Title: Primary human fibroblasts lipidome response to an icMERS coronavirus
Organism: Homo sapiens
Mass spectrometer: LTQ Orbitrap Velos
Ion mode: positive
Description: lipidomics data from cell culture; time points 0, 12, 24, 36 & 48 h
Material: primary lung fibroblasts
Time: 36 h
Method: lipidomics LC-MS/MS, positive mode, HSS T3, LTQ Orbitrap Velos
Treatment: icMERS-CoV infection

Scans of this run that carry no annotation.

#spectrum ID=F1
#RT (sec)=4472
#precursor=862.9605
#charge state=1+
	845.986/100
	804.724/42
	845.147/41
	844.117/9
	495.391/9
	803.711/7
	577.675/6
	563.601/5
	802.865/5
	589.628/5
	847.058/4
END

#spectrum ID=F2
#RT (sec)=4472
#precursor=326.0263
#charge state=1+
	266.990/100
	224.979/55
	266.006/38
	223.978/7
	222.994/4
END

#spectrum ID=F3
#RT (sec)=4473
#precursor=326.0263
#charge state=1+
	308.318/100
	266.122/92
	267.215/57
	309.305/39
	307.350/22
	284.223/18
	251.146/14
	137.090/11
	265.149/10
	273.324/8
	226.258/8
	264.303/8
	282.053/8
	285.171/8
	233.196/7
	170.145/5
	294.242/5
	239.283/5
	247.178/4
	189.114/4
	246.273/4
	152.982/4
END

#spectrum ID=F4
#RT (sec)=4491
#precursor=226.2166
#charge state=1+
	208.174/100
	166.075/86
	72.085/45
	154.200/20
	141.046/20
	209.072/20
	167.139/18
	168.109/16
	184.096/15
	155.100/12
	99.975/10
	169.127/9
	192.175/8
	193.212/8
	190.076/8
	182.114/6
	185.830/6
	152.967/6
	118.954/6
	98.026/4
	199.964/4
	69.098/4
END

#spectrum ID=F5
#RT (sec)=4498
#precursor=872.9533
	855.139/100
	856.115/99
	837.958/50
	814.768/33
	813.768/31
	184.077/29
	637.003/27
	687.683/25
	827.407/22
	601.806/17
	837.039/17
	570.391/17
	845.922/15
	848.784/14
	864.454/14
	492.531/14
	796.985/14
	587.704/12
	616.800/11
	799.005/11
	575.681/10
	816.708/10
END

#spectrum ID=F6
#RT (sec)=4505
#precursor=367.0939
	109.102/100
	331.263/100
	349.307/89
	112.034/80
	289.083/78
	93.119/61
END

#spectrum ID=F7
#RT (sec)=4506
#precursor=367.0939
	309.018/100
	340.083/37
	349.343/34
	307.195/9
	331.384/8
	255.195/4
	348.400/4
	350.364/4
END

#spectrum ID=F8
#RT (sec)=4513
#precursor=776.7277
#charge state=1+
	184.074/100
	185.078/12
	385.274/10
	652.598/8
	300.325/4
	186.079/4
	392.292/3
END

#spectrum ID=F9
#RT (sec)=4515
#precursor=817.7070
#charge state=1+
	184.074/100
	185.077/16
	125.000/9
	186.078/5
END

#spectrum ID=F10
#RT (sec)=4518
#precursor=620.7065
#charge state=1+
	620.706/100
	619.694/11
	620.884/1
	620.928/1
	620.488/1
	621.019/1
	620.974/1
END

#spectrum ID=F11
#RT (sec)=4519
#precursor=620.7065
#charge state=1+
	620.839/100
	619.863/11
END

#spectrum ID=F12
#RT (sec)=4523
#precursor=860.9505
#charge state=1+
	843.980/100
	843.097/33
	492.536/6
	800.808/5
	802.695/5
	719.982/4
	563.535/4
	801.964/3
	478.368/3
END

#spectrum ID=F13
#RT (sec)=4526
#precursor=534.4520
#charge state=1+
	516.479/100
	517.467/54
	347.331/9
	439.336/9
	475.479/9
	476.454/8
	518.410/8
	526.136/7
	477.357/7
	454.445/7
	300.180/6
	404.677/6
	506.564/6
	505.682/6
	223.038/6
	123.096/5
	255.796/5
	294.352/5
	299.179/5
	337.813/5
	458.501/5
	504.920/5
END

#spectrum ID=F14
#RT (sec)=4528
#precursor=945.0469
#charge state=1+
	928.123/100
	927.002/32
	636.925/10
	926.179/6
	885.694/4
	910.129/4
	881.922/3
	239.299/3
END

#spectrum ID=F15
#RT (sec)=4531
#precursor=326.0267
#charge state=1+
	266.106/100
	308.282/57
	307.376/42
	267.085/36
	291.228/17
	297.327/9
	284.168/8
	206.193/7
	205.191/7
	200.122/6
	283.313/6
	233.266/5
	127.098/5
	292.097/5
	136.983/4
	123.149/4
	279.087/4
	111.142/4
END

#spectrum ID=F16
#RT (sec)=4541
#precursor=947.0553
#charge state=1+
	930.016/100
	929.164/37
	928.424/8
	888.402/7
	886.330/7
	679.714/6
	930.828/6
	675.623/5
	638.122/5
	886.990/4
	889.370/4
	859.792/4
	677.816/4
	883.884/4
	622.840/4
	784.801/4
	600.512/4
	866.699/4
	708.392/3
	829.044/3
	649.674/3
	860.855/3
END

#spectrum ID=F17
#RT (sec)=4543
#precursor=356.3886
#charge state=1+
	338.402/100
	339.386/15
	298.207/3
END

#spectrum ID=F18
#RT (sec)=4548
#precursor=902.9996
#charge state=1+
	886.111/100
	885.089/84
	590.728/33
	646.873/21
	591.833/11
	603.569/10
	647.836/7
	594.860/4
END

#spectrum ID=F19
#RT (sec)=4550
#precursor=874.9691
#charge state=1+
	184.074/100
	874.970/82
	856.952/16
	562.631/16
	590.665/11
	618.688/10
	125.000/6
	772.419/4
	770.948/4
	471.338/4
	171.970/3
	685.203/3
	106.116/3
	306.678/3
	449.849/3
	537.423/3
END

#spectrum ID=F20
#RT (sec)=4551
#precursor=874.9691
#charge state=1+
	858.116/100
	856.948/58
	815.843/52
	577.688/25
	816.881/20
	601.812/19
	575.793/18
	689.921/17
	563.828/17
	184.041/17
	603.876/13
	562.797/12
	814.817/11
	618.929/10
	590.940/9
	731.838/8
	529.545/6
	492.513/6
	493.545/6
	507.673/6
	600.677/5
	558.552/4
END

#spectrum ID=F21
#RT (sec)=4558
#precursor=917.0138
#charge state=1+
	900.010/100
	898.891/72
	857.791/15
	858.717/8
	831.838/7
	609.003/7
	882.094/6
	617.723/5
	859.323/4
	643.732/4
	669.795/4
	879.607/4
	394.379/4
	691.959/4
	755.757/3
	878.747/3
	576.842/3
	839.771/3
END

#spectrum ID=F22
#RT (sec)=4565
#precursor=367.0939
	133.101/100
	137.134/84
	349.310/79
	224.974/70
	342.197/67
	210.019/67
	192.244/60
	111.929/59
	157.925/57
	306.176/56
END

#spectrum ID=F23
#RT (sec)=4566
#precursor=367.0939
	308.993/100
	349.383/43
	340.127/36
	307.294/12
	325.337/7
	255.261/5
	348.432/5
	285.340/4
	123.147/4
	165.208/3
	215.228/3
	321.283/3
	350.361/3
END

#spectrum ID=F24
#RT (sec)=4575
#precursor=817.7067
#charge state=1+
	183.981/100
	799.934/29
	185.026/20
	186.067/7
	800.882/4
END

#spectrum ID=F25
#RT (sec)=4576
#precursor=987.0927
	970.160/100
	968.955/39
	927.074/11
	978.317/9
	678.635/8
	679.621/8
	927.914/6
	839.283/6
	951.158/6
	913.163/6
	571.625/4
	880.340/4
	952.366/3
	621.374/3
	958.295/3
	561.783/3
	781.072/3
END

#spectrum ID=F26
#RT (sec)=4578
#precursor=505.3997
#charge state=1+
	487.511/100
	445.418/22
	447.354/22
	488.587/21
	439.668/12
	301.277/11
	446.324/11
	469.460/9
	427.413/8
	417.412/7
	151.173/7
	254.941/7
	405.163/7
	459.377/7
	371.188/6
	290.285/6
	463.710/6
	283.124/6
	321.352/6
	477.495/5
	311.269/5
	386.294/5
END

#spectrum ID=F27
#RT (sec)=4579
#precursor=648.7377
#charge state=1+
	648.737/100
	647.725/38
	648.516/1
	649.016/1
	648.370/1
	648.922/1
	648.422/1
	648.972/1
END

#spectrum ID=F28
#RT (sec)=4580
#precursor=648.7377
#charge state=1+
	648.911/100
	647.928/29
END

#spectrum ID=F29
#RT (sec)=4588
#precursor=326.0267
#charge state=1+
	266.990/100
	266.006/43
	224.979/35
	223.978/5
	222.994/4
END

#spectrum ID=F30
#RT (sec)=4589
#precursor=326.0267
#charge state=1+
	308.331/100
	266.153/99
	309.294/25
	267.120/25
	265.117/14
	307.315/14
	123.086/9
	284.200/7
	203.180/6
	211.134/6
	195.173/5
	226.245/5
	259.122/5
	177.982/5
	88.108/4
	268.161/4
	185.094/4
	219.278/4
	154.179/4
	247.229/3
END

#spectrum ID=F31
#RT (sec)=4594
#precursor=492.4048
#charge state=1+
	447.471/100
	474.378/90
	475.446/47
	434.380/23
	432.245/17
	446.450/16
	433.353/14
	484.096/13
	405.187/13
	418.420/12
	172.145/9
	435.175/9
	277.028/8
	319.241/8
	322.385/8
	435.852/7
	307.249/7
	431.290/7
	336.294/6
	270.228/6
	253.207/6
	403.402/6
END

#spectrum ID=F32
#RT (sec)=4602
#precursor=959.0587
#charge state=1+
	942.216/100
	941.314/75
	646.823/47
	647.843/37
	900.337/8
	940.404/7
	923.223/6
END

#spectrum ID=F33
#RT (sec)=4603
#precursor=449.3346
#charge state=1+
	431.493/100
	141.085/55
	290.230/48
	291.211/46
	142.073/45
	309.336/37
	389.308/20
	289.098/19
	432.407/19
	308.207/14
	100.128/10
	85.077/9
	413.437/9
	433.211/9
	86.112/8
	347.163/8
	390.218/8
	364.257/8
	321.346/8
	414.717/8
	391.243/7
	387.451/7
END

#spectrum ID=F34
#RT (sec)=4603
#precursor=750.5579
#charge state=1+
	184.073/100
	185.077/21
	338.378/13
	339.381/12
	186.078/7
	626.578/5
	361.274/4
	661.727/3
	387.288/3
	430.851/3
END

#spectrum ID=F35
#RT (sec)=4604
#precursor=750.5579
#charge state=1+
	732.822/100
	364.270/81
	184.113/72
	301.360/72
	626.803/63
	390.438/53
	185.076/46
	661.806/36
	609.559/33
	619.798/24
	733.786/22
	361.232/20
	662.876/19
	665.582/19
	690.694/17
	495.798/17
	577.764/15
	391.313/14
	392.370/13
	721.562/13
	663.804/13
	623.682/12
END

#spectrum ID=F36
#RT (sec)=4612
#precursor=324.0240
	306.209/100
	264.020/59
	265.081/59
	305.311/42
	266.097/26
	307.288/12
	287.292/11
	288.281/10
	263.124/10
	268.232/10
	181.226/9
	211.875/8
	282.076/8
	178.024/7
	226.886/6
	280.162/6
	303.365/6
	180.025/5
	236.156/5
	229.111/5
	205.132/4
	128.048/4
END

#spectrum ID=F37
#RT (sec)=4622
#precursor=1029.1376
	1012.338/100
	1029.148/77
	1011.614/61
	968.921/33
	864.962/24
	1010.701/22
	536.693/21
	944.741/17
	993.407/17
	314.365/13
	579.527/13
	855.876/12
	627.664/11
	782.041/10
	970.149/10
	195.230/9
	943.928/8
	999.367/8
	937.035/8
	936.388/7
	927.268/7
	740.872/7
END

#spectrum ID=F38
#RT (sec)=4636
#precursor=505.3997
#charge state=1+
	487.576/100
	496.958/28
	447.513/22
	403.444/20
	488.383/19
	469.484/16
	445.421/11
	486.902/10
	429.391/10
	237.181/9
	463.327/9
	265.297/9
	319.321/9
	496.236/8
	475.177/8
	279.183/8
	335.682/8
	431.391/7
	419.417/7
	420.492/7
	442.275/6
	211.102/6
END

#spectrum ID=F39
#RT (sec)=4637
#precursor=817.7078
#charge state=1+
	183.966/100
	799.815/28
	184.999/22
	186.036/9
	800.685/3
END

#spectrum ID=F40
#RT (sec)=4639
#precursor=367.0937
	309.082/100
	349.234/66
	340.116/33
	307.172/13
	350.331/11
	255.204/5
	331.397/5
	308.246/5
	279.287/4
	289.340/3
	293.300/3
	325.298/3
END

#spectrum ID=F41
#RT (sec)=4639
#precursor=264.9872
	222.977/100
	223.978/73
	264.987/62
	224.979/41
	221.993/13
	132.138/5
	247.973/5
	133.142/4
END

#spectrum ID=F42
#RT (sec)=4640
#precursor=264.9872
	133.087/100
	247.256/65
	132.069/52
	134.151/31
	223.151/18
	181.068/15
	248.180/14
	204.981/13
	246.273/8
	229.280/7
	237.132/7
	207.089/7
	149.087/6
	219.187/6
	206.014/5
	163.101/5
	188.159/4
	167.142/4
	127.159/4
	141.038/4
	177.055/4
	220.208/4
END

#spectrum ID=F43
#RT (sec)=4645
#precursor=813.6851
	184.014/100
	795.760/25
	753.685/6
	754.801/4
END

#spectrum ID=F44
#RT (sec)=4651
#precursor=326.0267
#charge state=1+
	266.010/100
	308.239/58
	267.126/47
	309.207/16
	307.376/16
	284.206/12
	249.265/10
	252.296/7
	146.999/5
	251.199/5
	270.254/5
	281.151/5
	268.041/4
	269.262/4
	261.270/4
	283.028/4
	220.826/4
	280.289/3
END

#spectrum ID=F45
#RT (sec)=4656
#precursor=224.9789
	224.979/100
	166.957/12
	138.001/5
	196.966/4
	183.113/3
	179.027/3
	162.000/2
	207.976/1
	105.034/1
	207.148/1
	164.923/1
	166.979/1
	108.904/1
	207.185/1
	165.138/1
	197.095/1
	184.968/1
END

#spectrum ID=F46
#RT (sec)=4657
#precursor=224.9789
	207.096/100
	179.088/68
	183.132/30
	197.197/14
	184.026/11
	182.172/10
	109.093/6
	166.991/4
	169.130/4
	97.054/3
	189.210/3
	147.089/3
	209.045/3
END

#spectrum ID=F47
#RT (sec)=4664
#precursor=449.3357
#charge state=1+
	431.341/100
	141.038/53
	290.207/42
	291.238/35
	391.284/28
	389.207/25
	142.090/19
	432.393/15
	85.054/14
	440.668/14
	100.081/13
	309.178/12
	414.298/10
	390.110/10
	308.187/8
	99.037/8
	413.399/6
	386.417/6
	387.309/5
	207.084/5
	355.372/5
	419.149/5
END

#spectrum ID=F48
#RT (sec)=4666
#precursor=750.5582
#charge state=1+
	184.082/100
	626.727/72
	390.435/58
	732.959/45
	364.412/38
	387.421/34
	361.410/23
	692.663/21
	690.620/21
	627.730/20
	185.027/16
	714.625/11
	732.256/11
	479.338/10
	186.116/9
	665.468/9
	521.517/9
	733.658/8
	707.899/8
	689.807/7
	493.673/7
	663.192/7
END

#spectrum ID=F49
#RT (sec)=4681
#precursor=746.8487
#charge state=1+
	746.847/100
	184.073/19
END

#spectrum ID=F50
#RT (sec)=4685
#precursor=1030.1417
	1012.103/100
	1012.949/62
	970.828/60
	1013.617/48
	837.737/34
	1025.514/32
	972.844/28
	1000.263/24
	609.822/24
	971.857/22
	913.920/21
	580.736/19
	547.071/19
	711.697/19
	985.560/18
	644.653/14
	329.088/14
	325.263/14
	1001.959/13
	974.685/12
	944.883/11
	737.413/10
END

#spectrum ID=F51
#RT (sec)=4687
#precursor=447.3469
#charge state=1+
	289.108/100
	141.049/86
	307.199/38
	85.029/23
	99.023/21
	148.927/7
	287.697/3
END

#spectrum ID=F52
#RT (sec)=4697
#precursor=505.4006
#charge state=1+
	487.551/100
	488.450/28
	447.386/26
	445.236/24
	449.223/15
	446.343/11
	477.338/10
	461.348/9
	417.390/9
	469.508/8
	496.681/8
	361.279/7
	462.481/7
	497.423/7
	301.285/7
	428.209/6
	255.194/6
	433.364/5
	294.275/5
	387.233/5
	403.478/5
	161.029/5
END

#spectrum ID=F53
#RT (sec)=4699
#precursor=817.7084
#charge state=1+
	184.014/100
	799.811/33
	184.959/23
	186.189/4
END

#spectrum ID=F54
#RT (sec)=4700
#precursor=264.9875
	222.977/100
	223.978/70
	264.987/38
	224.979/33
	221.993/10
END

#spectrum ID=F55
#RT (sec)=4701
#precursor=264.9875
	133.141/100
	247.300/85
	132.104/83
	223.139/16
	134.168/14
	206.982/14
	165.126/10
	205.097/10
	167.146/9
	220.999/7
	248.155/7
	229.199/6
	211.197/6
	201.245/6
	191.207/6
	145.013/6
	111.131/6
	237.172/5
	146.122/5
	137.002/5
	181.139/4
	207.916/4
END

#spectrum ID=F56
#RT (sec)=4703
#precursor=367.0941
	309.046/100
	349.369/92
	307.168/30
	340.089/25
	325.061/14
	308.190/13
	331.284/9
	247.234/8
	311.317/7
	350.392/7
	183.020/7
	348.340/7
	323.289/6
	282.217/5
	233.230/5
	175.090/5
	325.723/5
	182.140/4
	203.233/4
	221.143/4
	189.186/4
	225.243/4
END

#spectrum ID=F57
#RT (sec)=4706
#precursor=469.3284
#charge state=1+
	452.394/100
	439.657/84
	451.405/81
	409.277/69
	460.678/68
	329.333/32
	410.348/23
	411.436/19
	427.345/12
	433.329/10
	431.375/8
	434.447/8
	375.348/6
	440.689/6
	295.219/6
	334.146/5
	224.145/5
	267.182/5
	425.188/5
	397.304/5
	311.355/5
	305.329/5
END

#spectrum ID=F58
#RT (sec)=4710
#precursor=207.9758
	207.976/100
	166.086/2
	190.125/1
	190.159/1
END

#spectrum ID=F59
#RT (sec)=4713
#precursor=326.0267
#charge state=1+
	266.990/100
	266.006/42
	224.979/34
	223.978/6
	222.994/3
END

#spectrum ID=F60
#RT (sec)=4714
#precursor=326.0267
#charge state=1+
	266.029/100
	308.275/57
	267.039/41
	307.341/22
	309.221/18
	265.214/10
	280.211/8
	268.122/7
	189.134/7
	284.241/6
	281.256/6
	269.753/5
	208.219/5
	289.308/5
	242.063/5
	297.189/5
	151.085/4
	253.056/4
	292.337/3
	228.103/3
	199.961/3
END

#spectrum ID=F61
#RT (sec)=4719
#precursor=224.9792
	179.007/100
	207.225/64
	183.960/29
	165.114/23
	183.137/12
	189.172/11
	123.082/8
	141.172/5
	181.102/4
	180.034/4
	124.998/3
	166.889/3
	208.082/3
END

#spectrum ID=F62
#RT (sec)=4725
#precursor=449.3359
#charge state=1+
	431.400/100
	141.148/54
	291.134/53
	290.276/52
	391.268/41
	142.186/34
	289.138/31
	389.276/26
	99.088/23
	309.227/18
	413.442/17
	308.302/13
	151.024/9
	407.335/9
	387.407/8
	143.097/7
	267.335/7
	281.164/7
	356.815/6
	403.312/6
	362.127/6
	161.940/5
END

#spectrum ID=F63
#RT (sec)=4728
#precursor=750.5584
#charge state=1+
	390.270/100
	626.777/72
	732.809/69
	184.044/66
	364.366/65
	387.405/39
	690.472/36
	451.508/21
	392.435/20
	732.014/20
	627.810/18
	579.905/18
	361.359/15
	715.236/14
	185.118/13
	663.641/13
	741.312/13
	733.830/10
	578.888/9
	707.734/8
	603.580/8
	493.688/8
END
